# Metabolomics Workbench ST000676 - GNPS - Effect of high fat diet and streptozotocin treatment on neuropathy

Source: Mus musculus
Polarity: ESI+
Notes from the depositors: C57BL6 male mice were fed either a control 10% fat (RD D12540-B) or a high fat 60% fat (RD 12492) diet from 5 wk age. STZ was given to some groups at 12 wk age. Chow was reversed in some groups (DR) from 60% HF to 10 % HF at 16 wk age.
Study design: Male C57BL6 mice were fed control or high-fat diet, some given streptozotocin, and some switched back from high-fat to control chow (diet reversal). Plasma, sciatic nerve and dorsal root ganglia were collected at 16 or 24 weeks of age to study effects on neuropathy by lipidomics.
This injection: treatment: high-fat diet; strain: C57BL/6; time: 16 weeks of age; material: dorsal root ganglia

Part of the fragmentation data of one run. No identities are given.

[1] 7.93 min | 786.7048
768.6622;100% 767.6522;3% 624.6222;5% 606.6094;30% 605.6081;9% 604.6060;4% 590.6147;2% 588.5984;8% 587.5956;2% 576.5933;1% 266.2766;3% 265.2723;10% 264.2686;10% 184.0722;5%

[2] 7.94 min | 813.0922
795.6807;4% 794.6787;100% 753.5916;4% 650.6390;6% 632.6246;32% 631.6218;10% 630.6204;5% 629.6096;2% 614.6132;10% 613.6070;2% 266.2745;4% 265.2719;10% 264.2693;13% 184.0723;21%

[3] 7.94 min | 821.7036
804.6813;100% 803.6888;10% 763.6009;28% 762.6265;26% 642.6318;72% 641.6261;20% 640.6116;8% 638.6328;8% 624.6169;45% 623.6043;12% 622.6277;6% 622.6025;5% 185.0751;5% 184.0692;11%

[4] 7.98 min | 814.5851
796.6644;100% 652.6270;8% 634.6125;55% 618.6171;6% 616.6016;42% 604.6019;9% 370.3672;2% 282.2791;2% 264.2685;15% 252.2680;3% 185.0753;1% 184.0732;9%

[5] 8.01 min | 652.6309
634.6169;100% 616.6068;18% 604.5956;6% 575.5046;12% 547.4642;9% 407.3147;10% 381.2940;6% 379.2837;17% 355.2857;18% 353.2688;3% 282.2812;2% 264.2683;21% 252.2666;4% 59.0639;3%

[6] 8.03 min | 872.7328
872.7403;100% 855.7043;1% 814.6816;6% 813.7068;2% 796.6930;2% 693.6636;1% 687.6258;72% 675.6525;1% 652.6453;4% 651.6425;2% 634.6336;2% 632.6247;1% 184.0735;2% 59.0633;1%

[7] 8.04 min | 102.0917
102.0929;84% 84.0793;1% 74.0966;1% 61.0672;1% 60.0832;14% 60.0470;100% 58.0680;2%

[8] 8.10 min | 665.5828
665.5827;100% 648.5614;36% 630.5497;64% 609.3986;31% 553.3342;24% 497.2751;18% 496.2638;10% 366.3107;10% 344.3174;9% 343.3144;23% 342.3058;20% 341.3050;10% 340.2909;9% 339.2888;11%

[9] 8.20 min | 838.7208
779.6113;100% 778.6073;9% 676.6591;6% 658.6420;8% 655.6183;52% 654.6138;8%

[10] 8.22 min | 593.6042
593.6002;100% 575.5920;2% 575.5565;1% 562.5533;1% 355.4074;1% 354.4129;1% 327.3511;4% 327.3371;14% 310.3085;35% 309.3278;7% 309.3076;2%

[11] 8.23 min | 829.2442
811.6854;99% 810.6813;100% 667.6418;4% 666.6378;5% 649.6320;36% 648.6283;53% 632.6314;6% 631.6210;31% 630.6177;50% 619.6183;7% 618.6170;10% 265.2716;6% 264.2680;32% 252.2672;5%

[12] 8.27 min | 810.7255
808.0895;3% 792.6667;6% 669.6180;2% 648.6287;39% 632.6338;21% 630.6175;100% 618.6180;16% 421.3672;4% 390.2769;2% 384.3832;6% 366.3729;2% 282.2790;4% 264.2682;41% 252.2681;7%

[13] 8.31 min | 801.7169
783.6971;4% 783.6565;8% 660.5956;2% 639.6459;100% 638.6475;18% 621.6339;67% 620.6320;11% 603.6086;3% 602.6237;1% 354.3735;3% 302.3038;1% 285.2984;2% 284.2941;4% 184.0728;31%

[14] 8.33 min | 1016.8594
1016.8575;100% 870.6989;1% 509.5476;11% 508.5467;11% 354.4096;82%

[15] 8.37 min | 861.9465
861.9434;44% 844.7240;1% 682.6736;1% 676.6328;8% 662.6208;2% 508.5503;3% 354.4089;100%

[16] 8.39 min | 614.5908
597.5479;5% 579.5331;100% 341.3029;44% 327.2908;5% 313.2727;36% 264.2689;18% 239.2377;1%

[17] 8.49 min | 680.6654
680.6653;18% 663.4533;100% 662.6541;4% 607.3885;33% 575.5031;43% 551.3268;21% 495.2635;22% 439.1997;5% 409.3315;9% 407.3151;40% 383.3151;28% 383.1394;2% 381.2994;8% 263.2369;2%

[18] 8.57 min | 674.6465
674.6368;55% 657.6238;5% 657.5762;50% 656.6324;100% 639.5671;16% 638.6254;10% 389.2875;5% 387.2884;11% 313.2538;7% 292.2986;14% 290.2884;5% 282.2817;4% 264.2670;14% 262.2568;5%

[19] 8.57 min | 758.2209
758.2219;100% 503.1124;11% 429.0855;7% 415.0325;6% 369.3302;1% 367.3202;1% 355.0685;4% 341.0170;7% 326.9661;1% 295.1052;1% 281.0501;12% 221.0847;3% 207.0294;2% 184.0715;2%

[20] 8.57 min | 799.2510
799.2430;100% 781.6938;21% 781.6711;3% 780.6648;19% 392.3037;9% 392.2941;3% 392.2808;20% 391.2868;28% 59.0664;8% 59.0611;8%

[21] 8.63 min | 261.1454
219.0842;36% 160.0433;8% 158.9960;31% 98.9757;100%

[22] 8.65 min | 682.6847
682.6943;25% 665.4636;100% 664.6826;3% 664.6580;7% 664.4482;3% 647.5647;3% 609.4003;22% 608.3920;6% 553.3323;16% 552.3326;6% 497.2758;8% 496.2824;5% 496.2634;5% 441.2176;4%

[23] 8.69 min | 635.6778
618.6400;7% 618.6040;18% 618.4399;7% 618.4152;7% 617.6219;18% 548.5986;8% 548.5740;100% 548.5402;7% 534.5659;4% 357.4294;8% 356.4200;31% 355.4158;27% 354.4165;8% 88.1160;9%

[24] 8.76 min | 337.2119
279.0927;1% 201.0409;6% 59.0622;100% 58.8943;1%

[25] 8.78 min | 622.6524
622.6440;100% 605.6233;5% 605.5920;5% 604.6330;55% 591.4450;4% 587.5674;3% 578.6207;1% 564.6104;6% 536.5682;7% 285.3060;1% 284.2847;2% 267.2838;11% 266.2792;3% 264.2721;2%

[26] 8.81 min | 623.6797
623.6832;44% 536.5774;100% 284.2968;1% 88.1131;13%

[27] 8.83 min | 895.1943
895.1946;40% 836.6212;23% 835.6182;100% 712.6265;18% 711.6261;73% 690.6593;3% 689.6463;25% 146.9814;10%

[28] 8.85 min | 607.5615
607.5623;100% 605.6682;1% 589.6031;3% 548.5760;3% 537.5739;2% 537.5516;1% 536.5801;1% 520.5444;11% 495.2669;2% 492.5392;4% 339.2982;1% 282.3105;1% 267.2691;1% 111.1170;1%

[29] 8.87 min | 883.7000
883.7071;33% 873.7447;2% 873.7036;3% 872.7127;100% 835.6487;3% 835.6015;8% 764.7158;2% 711.6237;6% 689.6594;2% 590.4556;1% 184.0736;9%

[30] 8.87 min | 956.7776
956.7789;35% 939.5994;1% 898.7304;100% 896.7058;2% 874.6321;2% 873.7206;17% 872.7129;4% 184.0727;7%
